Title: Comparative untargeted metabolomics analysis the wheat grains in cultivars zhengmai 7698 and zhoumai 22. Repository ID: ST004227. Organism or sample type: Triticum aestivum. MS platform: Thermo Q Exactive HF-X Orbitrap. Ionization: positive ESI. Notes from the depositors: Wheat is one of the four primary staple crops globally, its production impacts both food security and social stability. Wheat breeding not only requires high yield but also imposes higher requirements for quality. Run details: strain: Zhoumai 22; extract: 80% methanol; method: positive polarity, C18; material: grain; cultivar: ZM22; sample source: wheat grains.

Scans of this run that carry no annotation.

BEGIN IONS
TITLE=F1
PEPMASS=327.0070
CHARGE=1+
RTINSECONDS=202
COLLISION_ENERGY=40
55.9353 47
64.0915 29
72.9381 51
86.0969 100
143.1372 31
248.1741 30
265.0067 36
300.9654 91
327.0035 42
END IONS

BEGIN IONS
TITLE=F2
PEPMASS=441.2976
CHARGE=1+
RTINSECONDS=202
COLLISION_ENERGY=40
57.0256 18
86.0967 25
129.0055 18
214.1349 18
214.1718 86
214.2110 93
300.9242 19
300.9831 24
327.1299 19
402.4735 21
441.2987 100
END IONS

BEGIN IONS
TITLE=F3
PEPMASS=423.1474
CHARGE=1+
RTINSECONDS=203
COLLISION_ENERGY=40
219.9759 12
261.0941 3
300.9534 3
423.1470 100
END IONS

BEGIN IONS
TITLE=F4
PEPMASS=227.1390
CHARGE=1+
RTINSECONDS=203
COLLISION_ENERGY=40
55.9351 34
84.0813 23
130.9818 10
144.9973 10
167.0701 14
168.9249 7
183.9122 100
185.0279 9
201.9226 49
203.9388 10
209.9291 8
213.9224 14
219.9326 12
227.1400 11
END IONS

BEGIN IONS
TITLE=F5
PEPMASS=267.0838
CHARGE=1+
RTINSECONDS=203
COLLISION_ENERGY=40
136.0614 100
END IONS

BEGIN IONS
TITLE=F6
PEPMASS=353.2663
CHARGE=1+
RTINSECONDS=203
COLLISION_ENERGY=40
63.0174 19
147.0432 23
160.1715 19
160.8293 21
173.0211 48
215.0848 19
215.1213 27
215.1614 93
215.1990 39
236.9922 26
300.9842 22
353.2651 100
END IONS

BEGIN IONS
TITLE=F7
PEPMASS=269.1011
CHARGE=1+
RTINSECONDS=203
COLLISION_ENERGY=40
136.0616 100
137.0663 79
216.0242 3
END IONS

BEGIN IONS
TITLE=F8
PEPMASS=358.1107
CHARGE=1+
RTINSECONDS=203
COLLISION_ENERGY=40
86.0972 13
101.9936 9
198.1769 10
255.9492 8
258.8667 9
300.9398 20
300.9820 38
314.8553 11
358.1103 100
END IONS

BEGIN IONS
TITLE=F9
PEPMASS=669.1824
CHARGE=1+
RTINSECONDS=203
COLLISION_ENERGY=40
50.9431 13
87.9003 14
149.9200 15
215.7929 100
215.8193 55
232.0914 15
300.9587 42
592.5377 18
669.1827 38
END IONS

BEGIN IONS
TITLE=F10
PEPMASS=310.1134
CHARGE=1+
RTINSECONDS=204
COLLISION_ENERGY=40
69.0706 32
71.0858 37
86.0967 30
121.8484 33
136.0756 60
181.0649 42
199.2221 29
208.8824 50
218.8704 39
219.8695 100
226.8952 33
277.8747 58
300.9567 39
END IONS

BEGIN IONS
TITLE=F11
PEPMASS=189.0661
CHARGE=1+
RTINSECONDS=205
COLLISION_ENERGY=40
55.9351 100
71.9299 34
72.9377 41
90.9482 86
102.9480 42
105.9351 74
123.9455 38
130.9790 30
145.9658 23
149.9612 23
163.9767 32
174.9862 23
175.9766 29
189.0665 86
END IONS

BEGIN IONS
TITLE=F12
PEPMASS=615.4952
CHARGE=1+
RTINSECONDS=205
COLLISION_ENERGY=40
217.8290 100
217.8545 38
252.0785 19
300.9590 46
490.2966 22
615.4904 93
END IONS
